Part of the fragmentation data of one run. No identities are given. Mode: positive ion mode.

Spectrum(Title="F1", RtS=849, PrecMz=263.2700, data=[(132.1106,100),(245.1600,19),(217.2468,2),(221.1909,2),(205.1001,2),(235.1360,1),(203.2036,1),(151.0538,1),(189.2397,1),(227.1757,1),(246.1377,1)])

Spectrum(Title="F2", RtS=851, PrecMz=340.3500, data=[(323.3309,100),(305.3394,47),(322.2943,31),(280.1382,7),(304.3790,5),(209.1263,4),(281.2192,4),(284.3542,4),(242.2808,3),(252.1606,3),(213.1874,3),(256.2455,3),(294.2241,3),(298.2618,3),(185.1342,3),(183.1812,2),(214.1320,2),(153.1517,2)])

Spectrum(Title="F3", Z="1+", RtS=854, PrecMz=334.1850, data=[(317.2162,100),(316.1473,75),(101.1294,35),(109.1389,30),(299.1186,28),(169.1418,26),(113.0105,25),(115.1166,25),(149.1244,21),(157.1967,20),(167.1753,19),(171.1906,17),(125.0083,16),(123.0970,16),(271.1975,14),(276.2230,13),(215.2206,12),(165.1311,11)])

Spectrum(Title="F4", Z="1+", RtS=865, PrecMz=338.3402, data=[(321.3197,100),(303.2997,51),(240.2391,6),(254.2282,5),(320.2491,5),(268.2344,4),(198.2299,4),(212.2043,4),(226.2565,3),(163.1960,3),(170.1629,3),(111.0896,3),(184.1976,3),(321.9717,2),(97.0783,2),(177.1996,2),(123.1055,2),(135.1198,2)])

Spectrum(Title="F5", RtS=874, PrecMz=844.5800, data=[(784.5466,100),(826.6712,99),(785.6434,91),(827.6375,83),(714.3853,53),(724.5074,45),(825.8173,42),(808.9073,41),(835.8923,36),(759.5588,30),(554.2235,30),(520.5422,28),(451.3719,28),(598.4819,28),(723.4136,27),(184.0755,26),(396.2428,26),(786.5152,24)])

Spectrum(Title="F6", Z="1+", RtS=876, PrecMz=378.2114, data=[(360.2679,100),(361.1913,62),(115.0833,46),(99.0241,45),(157.1061,32),(101.1129,32),(113.0678,31),(123.0961,29),(111.0593,23),(248.1976,23),(318.0919,23),(359.3025,18),(141.0983,16),(343.1982,15),(334.1847,14),(231.1213,14),(155.0934,13),(319.1783,10)])

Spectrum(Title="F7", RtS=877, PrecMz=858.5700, data=[(840.7082,100),(841.6941,54),(728.6179,47),(640.4045,45),(800.3930,43),(798.3756,38),(773.4683,31),(283.0988,31),(823.6515,31),(770.6526,25),(814.4460,22),(799.3785,21),(698.4225,19),(726.6259,18),(421.9948,17),(839.9219,17),(712.5543,16),(822.1884,16)])

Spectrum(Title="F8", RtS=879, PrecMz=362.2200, data=[(345.1828,100),(344.1748,36),(99.0807,22),(113.0088,14),(157.0981,13),(302.1978,13),(101.0829,12),(115.0627,12),(123.1095,9),(327.2158,8),(111.0847,8),(215.1407,6),(133.0770,6),(326.2964,5),(181.1492,5),(317.2730,4),(141.1436,4),(137.0849,4)])

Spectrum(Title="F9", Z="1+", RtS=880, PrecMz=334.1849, data=[(317.0977,100),(316.2380,72),(101.1147,36),(171.1410,35),(97.1127,24),(215.1326,24),(115.1049,20),(157.1118,16),(299.2199,15),(113.0833,15),(99.1156,15),(167.1650,14),(169.1453,14),(149.0458,14),(289.1883,12),(155.0524,12),(131.0586,11),(141.1006,10)])

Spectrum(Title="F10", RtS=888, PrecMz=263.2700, data=[(132.1350,100),(245.1844,17),(217.2047,3),(203.1703,2),(123.1180,1),(221.2435,1),(235.1948,1),(151.1592,1),(205.2615,1),(227.1873,1),(175.1785,1)])

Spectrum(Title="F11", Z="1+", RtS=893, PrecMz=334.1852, data=[(317.2130,100),(316.3129,70),(169.1190,28),(97.1139,22),(299.1391,20),(115.0946,19),(157.1685,18),(215.2366,18),(99.1173,17),(113.1209,15),(274.2591,15),(111.0709,12),(123.0896,12),(149.1004,12),(171.1561,11),(109.1212,11),(288.1846,9),(167.1147,9)])

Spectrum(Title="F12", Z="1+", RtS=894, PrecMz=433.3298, data=[(275.1136,100),(289.1967,87),(433.3250,70),(127.1104,62),(415.3173,41),(85.1196,37),(416.3464,37),(293.1395,19),(307.2498,16),(99.1087,15),(149.0002,13),(373.2712,7),(321.0360,6),(387.4359,4),(414.3955,4),(375.1834,4),(389.1572,4),(323.0412,4)])

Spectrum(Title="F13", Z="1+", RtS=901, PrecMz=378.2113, data=[(360.2742,100),(99.0401,95),(361.2781,85),(115.0910,65),(248.2270,54),(157.0484,49),(113.1325,47),(141.0736,44),(343.0548,43),(101.1181,38),(155.1817,34),(111.1513,30),(203.1684,27),(123.1409,23),(332.3209,21),(85.0984,20),(109.0178,18),(320.3638,16)])

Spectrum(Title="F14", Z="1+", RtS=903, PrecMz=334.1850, data=[(317.1439,100),(316.1712,79),(97.1281,40),(101.1090,35),(171.1449,34),(115.1045,29),(215.1678,29),(169.0904,28),(113.1263,24),(99.1115,23),(299.1813,21),(109.0522,21),(167.0774,20),(271.1964,17),(157.0668,17),(274.2332,15),(123.0977,12),(149.1129,11)])

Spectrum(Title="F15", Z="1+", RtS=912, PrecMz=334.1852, data=[(317.1633,100),(316.2371,70),(169.0651,41),(101.0580,27),(157.0782,25),(113.1449,25),(115.1429,21),(215.1573,21),(123.1628,18),(299.2607,18),(149.0990,17),(167.1322,15),(274.2187,15),(276.2315,14),(111.1304,14),(131.1541,11),(139.1086,11),(204.2378,10)])

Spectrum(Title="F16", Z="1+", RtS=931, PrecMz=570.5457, data=[(272.2734,100),(225.1625,46),(553.4101,32),(328.3374,19),(496.5057,13),(135.1049,7),(552.4427,7),(137.1838,5)])

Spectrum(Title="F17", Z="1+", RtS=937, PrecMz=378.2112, data=[(360.2970,100),(361.2847,85),(99.1013,50),(115.0595,48),(247.9652,43),(157.1190,42),(111.1309,40),(369.4148,39),(97.1018,37),(113.0438,35),(141.1580,31),(101.1279,31),(123.1603,24),(318.2187,23),(195.2427,18),(231.1111,16),(290.2856,16),(155.1186,16)])

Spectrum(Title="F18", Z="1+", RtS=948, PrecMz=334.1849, data=[(317.2064,100),(316.2734,58),(171.1426,26),(167.0686,22),(169.2076,21),(115.0983,21),(99.1050,20),(113.0975,19),(109.1460,14),(215.1406,13),(157.1140,13),(149.1012,12),(111.0980,11),(141.1448,11),(127.1565,8),(275.2119,8),(274.1456,7),(299.2191,7)])

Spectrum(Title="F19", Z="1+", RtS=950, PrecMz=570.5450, data=[(272.3206,100),(225.2484,48),(514.3557,39),(254.3004,19),(328.3905,15),(496.5832,14),(553.5258,10),(135.1535,8),(513.2033,8),(271.3319,6),(137.1495,6),(149.1779,5),(207.2370,5),(121.1263,4)])

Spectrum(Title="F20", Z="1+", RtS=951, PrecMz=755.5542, data=[(184.0730,100),(570.5457,55),(185.0766,12),(272.2957,4),(225.2211,3),(359.3280,3),(124.9996,3),(299.2573,2),(95.0851,2),(346.3333,2),(109.1009,2),(254.2854,1),(135.1164,1),(121.1008,1)])

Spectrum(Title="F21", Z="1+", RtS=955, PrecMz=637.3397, data=[(637.3478,100),(431.1736,39),(367.2025,15),(581.2404,14),(311.1401,10),(449.1303,9),(375.1115,6),(525.1775,5),(337.1917,5),(281.1291,4),(385.2132,3),(393.0891,2),(353.1879,2),(255.0772,2),(147.1168,1),(99.0259,1),(297.1250,1),(293.1310,1)])

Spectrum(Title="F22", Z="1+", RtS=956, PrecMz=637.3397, data=[(431.1577,100),(581.2635,94),(375.0963,39),(619.4847,14),(367.1856,11),(628.8739,9),(353.1832,7),(579.4252,7),(337.2273,6),(620.5433,6),(507.2858,6),(577.4551,6),(385.2491,5),(449.3151,5),(393.2121,5),(417.2406,4),(311.2153,4),(525.2872,4)])

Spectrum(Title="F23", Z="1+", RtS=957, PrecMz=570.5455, data=[(272.3076,100),(225.2019,41),(254.2818,19),(328.2822,16),(496.5612,13),(514.3574,12),(135.1071,8),(271.3062,5),(553.4314,5),(137.1292,5),(149.1311,5)])

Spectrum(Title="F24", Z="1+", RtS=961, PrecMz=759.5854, data=[(741.4915,100),(700.5897,71),(701.5116,52),(699.5853,49),(729.7786,41),(742.5232,38),(618.8435,35),(629.3331,34),(184.0599,28),(504.1936,23),(280.9952,23),(503.2726,21),(502.4140,21),(282.1098,20),(527.4294,17),(311.0220,17),(619.7095,16),(441.1378,15)])

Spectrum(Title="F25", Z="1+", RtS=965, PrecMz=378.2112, data=[(360.3455,100),(361.2012,78),(115.0925,44),(99.1186,44),(248.1823,33),(101.0522,31),(97.1181,29),(157.0622,27),(141.0958,25),(123.1342,24),(113.1003,24),(342.4075,20),(349.3954,20),(359.3695,15),(95.1215,13),(111.0703,12),(142.1471,12),(343.2318,11)])

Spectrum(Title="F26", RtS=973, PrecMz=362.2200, data=[(345.2833,100),(344.2820,29),(99.1151,26),(113.0422,17),(157.1399,16),(101.1153,10),(327.2181,9),(115.1169,8),(123.1560,8),(343.2673,7),(215.1691,6),(111.1040,6),(243.2526,5),(137.1594,5),(109.1282,5),(285.1853,5),(316.3603,4),(303.2978,4)])

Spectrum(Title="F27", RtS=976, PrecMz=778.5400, data=[(184.0439,100),(718.5095,9),(207.9323,6),(690.5532,4),(760.6353,4),(719.5160,4),(761.6871,3),(743.5103,3),(680.6465,2),(648.5043,2),(570.5814,2),(691.6201,2),(679.6561,2),(720.6480,2),(598.5752,2),(717.5804,2),(571.6404,2),(550.3022,2)])

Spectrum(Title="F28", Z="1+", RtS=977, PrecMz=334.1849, data=[(317.1216,100),(316.1573,72),(101.0885,33),(169.1639,31),(171.1136,28),(99.1223,20),(109.1027,19),(299.1505,19),(215.1636,19),(97.0735,19),(157.0528,19),(113.0399,15),(167.0946,15),(149.1096,15),(288.2495,14),(115.1328,14),(306.2681,12),(111.0959,12)])

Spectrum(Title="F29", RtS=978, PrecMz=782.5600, data=[(184.0549,100),(185.0487,22),(724.6627,20),(186.1093,8),(641.6308,6),(764.7415,5),(765.6080,4),(723.7172,4),(697.8180,3),(722.5759,3),(763.8578,2),(652.5011,2),(721.9061,2),(639.7973,2),(518.5465,1),(747.5296,1),(694.6083,1),(509.5428,1)])

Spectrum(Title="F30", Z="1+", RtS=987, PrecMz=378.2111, data=[(361.2297,100),(360.2990,87),(157.1200,50),(99.0132,47),(248.2484,42),(113.0718,35),(369.1215,30),(141.1279,29),(318.2183,27),(123.0945,25),(139.1382,21),(343.2866,20),(171.1787,17),(195.1766,16),(231.1818,16),(137.0957,15),(142.1090,14),(320.3647,12)])

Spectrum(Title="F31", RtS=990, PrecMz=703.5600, data=[(184.0783,100),(185.0367,27),(685.5980,13),(186.0523,8),(684.6166,5)])

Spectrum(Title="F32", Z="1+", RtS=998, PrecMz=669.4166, data=[(611.4826,100),(651.4802,75),(539.2817,68),(311.3505,55),(283.2476,43),(609.3942,34),(425.2970,30),(652.4048,28),(284.3401,23),(312.2595,19),(481.2220,18),(451.3181,17),(595.2357,17),(353.1977,16),(581.1731,16),(409.2733,16),(424.3384,14),(367.0200,14)])

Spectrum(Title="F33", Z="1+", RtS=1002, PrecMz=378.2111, data=[(360.3416,100),(361.1772,94),(99.0948,61),(115.0367,56),(97.0539,49),(157.0672,46),(113.0764,43),(248.1806,41),(318.1814,34),(101.0734,31),(141.1167,30),(111.1086,24),(123.0237,24),(343.2531,22),(137.1417,17),(231.1413,15),(320.1774,14),(155.1601,14)])

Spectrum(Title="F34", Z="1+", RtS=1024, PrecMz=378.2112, data=[(360.3070,100),(361.2186,66),(99.1013,38),(115.1153,38),(157.1227,38),(111.0430,33),(248.2473,28),(113.1192,23),(123.0848,21),(359.4439,18),(343.1851,18),(101.1374,18),(195.0010,16),(318.2163,14),(142.0256,14),(85.1107,13),(141.1763,13),(332.3577,13)])

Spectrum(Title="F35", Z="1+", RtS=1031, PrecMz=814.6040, data=[(631.4677,100),(184.0730,57),(146.9814,39),(609.4849,20),(755.4543,8),(513.2402,5),(646.7475,3),(379.0526,3),(169.2144,3),(477.0327,3),(105.8512,2),(550.2599,2),(251.8469,2),(185.0735,2),(452.9205,2)])

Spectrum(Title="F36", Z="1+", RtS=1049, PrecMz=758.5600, data=[(184.0646,100),(185.0683,24),(186.0670,7),(699.5024,2),(503.3087,2),(495.4155,1)])

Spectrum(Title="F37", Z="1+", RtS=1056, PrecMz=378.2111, data=[(361.1943,100),(360.3138,86),(157.0884,49),(248.1667,49),(97.1281,43),(318.3433,40),(115.1566,38),(101.1237,37),(343.2064,33),(141.1404,25),(113.1067,25),(95.0373,20),(171.1360,20),(123.1410,19),(142.1409,19),(341.9688,18),(159.1509,18),(195.2051,17)])

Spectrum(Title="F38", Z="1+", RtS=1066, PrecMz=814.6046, data=[(184.0731,100),(502.3257,25),(814.5963,14),(503.3352,10),(524.3173,6),(695.4467,4),(336.7515,4),(615.6566,4),(526.3318,4),(171.0445,3),(699.0638,3),(615.5850,3),(95.0857,3),(431.9802,3),(100.0585,2)])

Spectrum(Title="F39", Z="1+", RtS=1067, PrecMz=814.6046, data=[(756.5754,100),(673.5685,35),(755.5800,14),(674.6068,14),(502.3881,13),(797.6674,9),(796.6715,9),(754.6220,7),(779.6367,7),(184.1071,6),(629.6194,5),(784.5640,4),(503.3961,4),(686.8550,3),(753.8875,3),(661.5141,3),(515.1812,2),(524.1887,2)])

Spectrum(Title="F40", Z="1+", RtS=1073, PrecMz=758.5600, data=[(184.0036,100),(185.0095,24),(186.0073,7),(758.5671,6),(634.5305,2),(699.6273,1)])

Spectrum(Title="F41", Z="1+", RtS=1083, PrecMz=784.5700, data=[(184.0440,100),(185.0516,16),(724.5483,7),(725.5522,6),(186.0613,3)])

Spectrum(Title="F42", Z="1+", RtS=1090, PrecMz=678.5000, data=[(537.4769,100),(184.0728,30),(536.4747,12),(535.4709,11),(209.1893,5),(678.4964,4),(109.1008,4),(291.2302,3),(95.0855,3),(135.1167,3),(123.1169,3),(554.4883,3),(97.1005,3),(133.0864,3),(254.2554,3),(253.2534,3),(110.1050,2),(210.1923,2)])

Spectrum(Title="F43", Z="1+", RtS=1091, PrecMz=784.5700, data=[(184.0637,100),(185.0345,17),(186.0414,2),(724.5368,1)])

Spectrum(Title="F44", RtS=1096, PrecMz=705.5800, data=[(184.0800,100),(185.0240,26),(687.7226,10),(186.0508,9),(686.6298,6)])

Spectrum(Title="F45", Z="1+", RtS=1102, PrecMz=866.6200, data=[(808.6669,100),(848.7097,13),(807.7115,12),(828.7547,11),(829.7198,4),(807.0281,4),(849.6454,3),(858.1309,2),(725.6747,2),(836.7401,2),(775.0325,2),(831.4545,2),(809.3834,1),(347.3434,1),(504.4763,1),(767.7869,1),(522.6462,1),(542.5884,1)])

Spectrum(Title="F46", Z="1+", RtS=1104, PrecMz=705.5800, data=[(184.0728,100),(185.0764,25),(186.0771,11),(124.9994,4)])

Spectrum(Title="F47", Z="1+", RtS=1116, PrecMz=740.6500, data=[(184.0661,100),(185.1019,26),(722.7976,15),(186.0875,8),(710.8716,8),(599.6102,6),(721.8123,1),(681.5746,1)])

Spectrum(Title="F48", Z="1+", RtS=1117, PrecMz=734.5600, data=[(184.0999,100),(185.0720,28),(186.0717,11)])

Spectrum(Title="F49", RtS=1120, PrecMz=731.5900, data=[(184.0309,100),(185.1246,28),(713.7179,19),(186.0529,11),(682.2673,3)])

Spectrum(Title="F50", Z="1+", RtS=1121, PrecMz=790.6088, data=[(732.6197,100),(184.0503,60),(730.5676,16),(731.5855,12),(649.4767,11),(524.3815,5),(661.8792,5),(760.3537,4),(610.6111,3),(773.7354,3),(526.4805,2),(478.3634,2),(504.4188,2),(729.4629,2),(772.8628,2),(761.1888,1),(772.1307,1),(506.4557,1)])

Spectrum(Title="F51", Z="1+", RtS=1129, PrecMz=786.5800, data=[(184.0731,100),(185.0767,39),(186.0774,36),(187.0808,7),(645.4841,5),(124.9995,4),(164.0080,2),(127.0038,1),(623.5022,1),(188.0820,1),(120.9658,1)])

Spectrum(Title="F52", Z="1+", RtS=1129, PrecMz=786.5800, data=[(184.0846,100),(185.0716,41),(186.0789,36),(743.6490,22),(645.5536,14),(187.0566,7),(663.7010,1),(188.1536,1)])

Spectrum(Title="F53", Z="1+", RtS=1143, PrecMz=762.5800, data=[(184.0730,100),(186.0774,43),(185.0767,41),(187.0807,9),(124.9996,4),(188.0820,2),(127.0038,1)])

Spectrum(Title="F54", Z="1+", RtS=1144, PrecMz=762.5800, data=[(184.0401,100),(186.0552,52),(185.0229,50),(187.0466,12),(188.1062,2),(703.7025,1),(499.4594,1)])

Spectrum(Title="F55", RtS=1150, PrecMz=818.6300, data=[(184.0779,100),(759.7284,18),(760.8051,16),(780.7061,12),(790.8470,2),(635.7139,2),(758.8177,2),(502.4612,2),(801.8546,2),(677.6325,2),(185.1662,1),(781.6190,1)])

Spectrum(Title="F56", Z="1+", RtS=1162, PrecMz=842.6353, data=[(659.4998,100),(184.0730,58),(146.9814,41),(637.5173,18),(783.4899,12),(513.2344,5),(502.3275,4),(356.1376,3),(176.1330,3),(442.8444,3),(706.4937,3),(151.0288,3),(385.7000,3),(147.0394,3),(170.1892,3),(442.3592,3),(493.0615,3),(326.3809,3)])

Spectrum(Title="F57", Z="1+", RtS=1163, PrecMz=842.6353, data=[(783.5823,100),(784.7050,33),(659.5779,11),(184.2061,2),(502.5533,1)])

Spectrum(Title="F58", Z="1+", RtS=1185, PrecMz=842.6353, data=[(784.7247,100),(783.6649,59),(184.0918,14),(782.8698,9),(767.7448,4),(824.9398,3),(659.6818,3),(550.4315,3),(528.4646,2),(504.4777,1),(812.7815,1),(790.0080,1),(553.6547,1),(560.6025,1),(506.6840,1),(462.4200,1),(806.9933,1),(679.6436,1)])

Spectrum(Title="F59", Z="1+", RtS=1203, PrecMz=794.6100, data=[(735.5342,100),(184.0577,70),(611.5388,16),(734.7854,8),(736.4109,2),(185.0501,2),(733.8099,1)])

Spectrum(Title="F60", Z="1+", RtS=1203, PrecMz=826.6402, data=[(767.5349,100),(768.6442,65),(184.1108,28),(464.4304,22),(462.3720,21),(766.6049,17),(796.8474,16),(808.7548,13),(643.5051,9),(809.7634,9),(667.1710,7),(795.9029,7),(627.0508,6),(784.6821,6),(463.8185,6),(790.6608,5),(642.6710,5),(806.7869,5)])

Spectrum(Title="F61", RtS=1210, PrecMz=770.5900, data=[(184.1207,100),(185.0954,22),(186.0499,6),(503.3787,2),(502.3804,1),(483.3845,1)])

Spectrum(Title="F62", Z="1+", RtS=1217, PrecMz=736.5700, data=[(184.0730,100),(185.0766,24),(186.0773,10),(124.9996,3)])

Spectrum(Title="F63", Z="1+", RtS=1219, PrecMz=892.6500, data=[(834.6550,100),(761.7090,35),(760.6133,7),(833.7755,7),(874.7794,6),(832.6089,3),(490.3275,2),(873.9131,2),(835.3758,1),(762.5583,1),(804.5196,1),(554.4921,1),(875.8680,1),(857.7438,1)])

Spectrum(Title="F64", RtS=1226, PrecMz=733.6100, data=[(184.0663,100),(185.0277,31),(715.7288,17),(186.0643,9),(609.4318,1)])

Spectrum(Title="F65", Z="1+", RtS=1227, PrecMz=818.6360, data=[(760.7092,100),(759.6479,22),(184.0686,16),(758.6742,5),(504.5574,2),(788.8498,2),(478.4449,2),(690.2403,2),(508.4247,1),(552.4639,1),(677.7477,1),(655.9009,1),(800.8132,1),(524.4742,1)])

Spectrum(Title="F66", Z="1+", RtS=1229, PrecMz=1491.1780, data=[(943.7809,100),(760.6604,75),(731.6519,53),(943.1560,9),(774.6959,8),(745.7711,4),(863.7484,2),(713.7186,2),(914.9379,1),(884.6674,1)])

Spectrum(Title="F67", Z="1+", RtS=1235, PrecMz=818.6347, data=[(760.6804,100),(184.0490,17),(759.6785,12),(552.3645,3),(677.0498,2),(504.4643,2),(506.4212,2),(691.3712,2),(505.5375,1),(801.7763,1),(690.0623,1),(526.3861,1)])

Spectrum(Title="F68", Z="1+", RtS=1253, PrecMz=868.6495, data=[(810.7415,100),(808.6149,44),(502.3457,28),(809.7242,23),(506.4574,11),(584.2856,10),(504.4160,7),(603.5768,3),(588.1638,2),(586.3333,2),(266.0700,2),(850.4476,2),(464.3664,1),(530.1722,1),(824.6937,1)])

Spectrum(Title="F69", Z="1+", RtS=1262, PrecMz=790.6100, data=[(184.0731,100),(186.0775,39),(185.0768,39),(187.0808,9),(124.9996,3)])

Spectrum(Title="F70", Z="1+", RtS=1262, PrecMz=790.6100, data=[(184.0766,100),(185.0579,43),(186.0681,35),(187.1205,7),(747.6727,3),(649.6429,2),(526.4643,2),(527.4714,1),(731.6636,1),(525.4155,1),(188.0833,1)])

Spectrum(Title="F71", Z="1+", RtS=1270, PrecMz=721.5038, data=[(184.0673,100),(597.6422,29),(185.0453,17),(703.5142,16),(663.4461,14),(704.6947,13),(661.4151,12),(575.5625,8),(685.7673,8),(580.6333,7),(633.5409,7),(255.2882,7),(283.0460,6),(631.5378,6),(634.4468,6),(582.6028,5),(539.2846,5),(590.5235,5)])

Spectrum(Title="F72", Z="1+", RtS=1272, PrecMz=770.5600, data=[(184.0730,100),(146.9816,21),(629.5417,17),(587.4987,12),(565.5178,11),(342.3072,6),(711.4899,4),(341.3051,4),(185.0765,3),(343.3102,3),(124.9990,2),(203.1797,2),(95.0852,2),(204.1824,2),(133.1005,1),(236.2892,1),(628.7606,1),(396.3207,1)])

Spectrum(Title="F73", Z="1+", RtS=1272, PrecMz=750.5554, data=[(184.0729,100),(185.0767,23),(146.9814,17),(186.0773,9),(626.5189,9),(387.2894,6),(604.5375,5),(124.9998,3),(361.2720,2),(551.3256,2),(359.2559,2),(120.9659,2),(625.5115,2),(390.2751,1),(95.0852,1),(119.0857,1),(707.4904,1)])

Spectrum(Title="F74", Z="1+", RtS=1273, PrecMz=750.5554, data=[(625.5974,100),(184.0793,85),(626.6241,81),(364.3014,19),(185.0733,17),(390.2895,16),(392.3433,12),(707.6944,9),(732.6880,9),(387.3830,7),(663.5201,7),(706.5794,5),(609.6854,4),(651.6772,4),(186.0630,3),(603.6357,3),(359.3682,3),(361.2640,3)])

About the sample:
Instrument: LTQ Velos ETD
Study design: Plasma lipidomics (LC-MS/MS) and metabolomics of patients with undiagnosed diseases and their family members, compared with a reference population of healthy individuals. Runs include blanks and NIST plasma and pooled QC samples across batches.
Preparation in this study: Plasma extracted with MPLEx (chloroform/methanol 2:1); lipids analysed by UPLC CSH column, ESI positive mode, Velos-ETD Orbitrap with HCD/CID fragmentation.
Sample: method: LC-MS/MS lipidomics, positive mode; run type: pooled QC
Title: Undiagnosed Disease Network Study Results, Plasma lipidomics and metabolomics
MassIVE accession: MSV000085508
